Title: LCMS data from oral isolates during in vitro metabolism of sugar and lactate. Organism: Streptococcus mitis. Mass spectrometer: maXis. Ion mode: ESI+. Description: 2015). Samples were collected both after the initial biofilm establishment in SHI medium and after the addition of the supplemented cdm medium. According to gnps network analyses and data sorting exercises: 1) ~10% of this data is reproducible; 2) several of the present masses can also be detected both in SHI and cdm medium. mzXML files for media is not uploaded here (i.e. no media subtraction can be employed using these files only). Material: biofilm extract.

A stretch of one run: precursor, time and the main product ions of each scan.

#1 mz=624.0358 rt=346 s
267.938 13
289.944 23
290.929 12
292.918 15
329.956 16
331.954 23
333.951 13
351.958 13
393.968 56
395.965 13
411.978 25
413.974 34
414.979 13
415.975 28
416.966 12
455.984 35
475.992 53
477.986 54
540.004 102
558.018 35
622.029 999
624.028 29

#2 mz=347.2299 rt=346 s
99.000 115
119.008 79
126.954 151
165.013 138
184.945 113
197.980 83
216.896 61
219.023 122
225.970 142
245.099 113
258.228 90
283.046 120
289.139 101
300.912 79
303.122 90
305.239 110
307.950 104
324.960 110
347.229 999

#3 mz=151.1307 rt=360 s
103.057 41
110.007 38
118.061 62
120.080 136
121.086 57
122.096 59
132.080 52
133.849 43
134.096 717
134.940 45
135.104 999
136.106 237
136.134 21
136.882 33
151.130 366

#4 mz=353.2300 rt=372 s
105.071 116
109.099 94
130.934 92
180.923 94
193.012 120
194.004 145
203.915 88
208.948 135
212.908 96
220.044 100
228.998 92
252.944 114
277.098 110
287.230 102
307.064 110
311.864 94
313.909 104
328.082 110
332.939 135
335.211 94
351.045 139
353.227 999

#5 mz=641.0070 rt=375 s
234.031 723
242.916 627
250.141 542
359.930 617
398.134 584
417.098 542
443.332 500
479.907 521
484.929 553
487.163 542
500.590 468
507.041 744
516.817 500
517.401 723
524.368 542
535.561 606
536.958 521
552.598 627
566.538 478
595.147 457
622.036 542
641.006 999

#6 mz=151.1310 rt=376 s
80.990 26
93.070 31
95.071 21
107.072 52
110.972 29
118.063 46
119.019 30
120.056 34
120.081 115
121.086 52
122.053 22
122.093 41
129.864 28
131.998 39
132.084 32
134.095 415
135.103 999
136.108 155
136.978 30
137.106 19
148.108 22
151.130 137

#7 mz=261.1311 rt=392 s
131.002 122
162.972 103
164.947 83
175.024 62
178.958 116
182.972 86
188.926 88
194.936 68
197.124 124
198.908 83
200.928 141
218.867 94
220.933 88
224.056 133
225.985 90
236.946 113
237.022 103
241.120 124
251.105 118
257.947 81
259.179 135
261.130 999

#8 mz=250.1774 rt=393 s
121.073 40
131.961 101
162.938 95
166.936 89
168.935 63
168.969 73
172.950 103
184.958 87
190.930 68
194.020 84
196.111 82
205.125 68
208.163 71
208.957 93
217.985 95
223.113 96
225.046 82
226.919 85
228.171 44
228.950 62
234.019 70
250.177 999

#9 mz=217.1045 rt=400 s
128.987 131
135.962 118
136.031 107
138.058 61
151.149 95
159.027 122
159.907 89
165.023 105
171.052 101
172.879 105
175.000 95
186.999 53
188.098 152
192.993 103
193.156 84
194.986 84
200.996 95
217.102 999

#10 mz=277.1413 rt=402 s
123.122 144
130.932 129
145.022 85
170.015 142
170.044 95
175.003 115
178.985 106
200.880 117
201.046 161
203.055 119
223.178 104
232.961 106
233.073 97
238.117 95
245.039 119
252.940 100
253.121 119
256.010 140
261.221 119
265.063 104
275.272 104
277.141 999

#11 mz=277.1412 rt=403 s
105.038 139
110.984 139
145.016 141
148.072 209
175.024 149
184.951 173
194.933 191
201.052 157
201.934 167
212.947 191
215.947 186
219.050 175
219.987 178
232.976 199
233.064 133
242.055 196
253.073 173
254.056 141
263.093 144
275.123 128
275.170 136
277.140 999

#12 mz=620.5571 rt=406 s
191.955 61
268.982 58
290.943 58
291.934 186
331.955 92
351.966 100
371.959 59
371.972 80
372.978 61
393.967 239
413.261 59
415.977 195
455.985 98
475.993 181
477.989 341
478.988 70
540.006 999
541.014 61
543.503 57
558.013 74
558.082 77
559.026 132

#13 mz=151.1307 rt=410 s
93.074 31
94.065 20
96.081 31
105.054 26
106.065 23
107.077 33
108.079 26
115.055 29
117.073 38
118.063 25
120.080 82
121.084 24
122.095 68
132.002 34
132.077 26
133.090 34
134.095 215
135.103 999
136.105 139
137.112 72
148.110 25
151.130 198

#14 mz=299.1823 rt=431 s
97.067 59
97.993 105
111.123 66
135.114 76
163.150 63
165.971 66
169.121 66
190.958 80
218.920 61
220.992 75
229.945 65
232.921 73
233.852 66
239.239 62
242.076 73
245.108 78
249.075 72
261.028 77
262.003 63
275.123 75
289.085 63
299.181 999

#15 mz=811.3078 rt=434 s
184.077 39
191.076 30
208.957 31
301.112 25
332.952 29
337.109 24
415.182 24
421.181 24
425.134 999
425.299 25
426.140 183
426.326 25
427.136 105
428.147 132
466.052 29
615.304 28
622.038 47
622.885 32
644.023 24
702.185 24
712.342 24
743.376 37

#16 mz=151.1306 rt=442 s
105.067 19
106.060 20
107.071 42
108.081 22
110.973 26
116.967 27
118.074 27
119.068 20
120.080 157
121.085 36
122.098 22
133.899 20
134.096 342
134.945 18
135.104 999
136.106 159
137.107 53
137.169 20
138.063 21
139.064 20
148.109 42
151.129 162

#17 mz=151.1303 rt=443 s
91.053 47
93.066 24
94.057 23
94.075 34
105.933 19
111.972 32
112.003 32
118.068 40
119.072 22
120.048 18
120.079 224
121.082 43
122.094 19
123.096 27
132.011 31
132.082 23
133.916 19
134.096 354
135.103 999
136.106 180
137.109 26
151.130 169

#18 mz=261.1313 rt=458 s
135.964 131
137.951 103
144.909 79
163.038 54
163.992 114
189.000 116
195.014 82
199.059 74
203.140 89
206.928 91
208.003 81
219.009 98
219.177 79
219.929 68
219.982 95
220.927 88
220.989 116
221.102 54
227.123 102
241.087 61
250.960 91
261.130 999

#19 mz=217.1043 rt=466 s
121.097 104
131.087 61
144.943 66
146.933 78
147.977 61
148.984 96
151.146 77
158.954 72
166.985 50
167.016 104
169.987 80
174.993 120
177.983 82
178.982 72
193.001 99
215.080 42
217.102 999

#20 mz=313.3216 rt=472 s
101.946 72
142.155 90
143.163 71
143.995 69
146.080 67
149.059 98
168.981 80
172.170 234
187.928 67
193.120 75
202.953 85
206.055 87
231.139 75
266.247 65
268.039 80
278.215 78
280.237 62
283.941 85
290.973 74
296.081 65
310.951 98
313.320 999

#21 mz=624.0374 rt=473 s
168.000 20
287.949 24
291.935 18
292.933 34
329.961 19
331.952 28
333.947 19
351.957 29
353.953 22
371.968 30
393.967 52
411.982 24
413.977 55
455.983 26
457.985 18
475.992 76
477.987 48
540.004 156
541.010 24
558.017 63
602.017 27
622.029 999

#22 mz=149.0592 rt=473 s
94.065 24
94.079 28
103.053 28
107.074 30
108.087 36
115.057 27
118.064 40
120.080 128
121.028 47
121.085 26
122.029 28
122.093 31
124.014 36
132.004 26
133.090 35
134.096 381
134.887 28
135.104 999
135.167 29
136.104 69
139.014 31
147.085 28

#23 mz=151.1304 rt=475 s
93.077 16
104.047 18
105.059 17
106.060 16
106.077 15
108.081 36
116.969 18
120.080 125
121.086 19
122.012 17
122.062 16
122.098 23
123.071 21
128.020 17
131.071 23
132.000 29
132.078 18
134.095 467
135.104 999
136.107 116
149.058 17
151.129 182

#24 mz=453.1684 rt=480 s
202.959 34
206.925 59
220.880 66
232.921 45
260.051 77
342.248 37
346.876 69
346.932 44
359.077 51
361.237 53
366.080 76
367.025 61
370.112 58
389.119 71
409.214 44
411.887 44
412.016 77
412.150 61
413.258 38
427.939 37
434.112 65
453.165 999

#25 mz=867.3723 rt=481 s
332.317 62
373.947 74
438.181 61
453.165 999
453.307 55
454.112 48
454.171 408
455.163 135
459.732 46
500.893 57
525.499 67
554.982 46
558.908 62
622.066 46
666.679 53
675.050 45
693.741 55
698.662 60
700.926 52
710.686 65
742.801 52
779.393 51

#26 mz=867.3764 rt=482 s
203.072 115
223.169 89
263.058 97
276.919 111
294.125 137
373.843 89
437.191 105
446.977 89
453.165 999
453.315 101
454.168 179
455.174 195
463.555 127
502.239 89
557.380 89
580.780 103
596.371 91
602.037 93
606.498 89
725.877 113
742.274 99
817.877 101

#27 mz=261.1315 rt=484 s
147.117 66
160.983 111
165.960 89
167.060 109
175.968 89
178.001 134
179.955 66
200.931 112
203.138 107
208.967 109
209.118 107
218.082 84
221.149 98
222.179 98
237.025 61
237.114 61
237.942 105
240.947 103
243.065 70
256.954 78
259.162 95
261.130 999

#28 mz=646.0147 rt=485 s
135.003 58
243.950 56
300.964 56
325.208 59
337.994 50
365.977 50
368.884 51
437.015 64
437.202 76
442.888 54
491.120 61
534.783 66
545.895 64
569.835 54
569.911 53
575.798 53
581.251 53
582.230 47
587.949 54
602.003 62
644.009 999
646.023 104

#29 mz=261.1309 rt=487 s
140.919 60
146.996 101
171.967 70
172.971 64
185.056 73
194.933 79
202.949 103
203.147 120
212.090 61
212.980 67
216.972 80
217.876 97
222.180 124
222.937 83
223.053 94
238.154 94
242.975 86
243.174 64
252.937 90
259.166 104
259.285 66
261.130 999

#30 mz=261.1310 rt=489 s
125.983 73
146.957 116
147.953 70
170.106 103
201.109 70
203.032 81
203.136 130
216.922 101
218.911 62
219.940 90
222.180 254
222.917 80
259.163 88
261.130 999
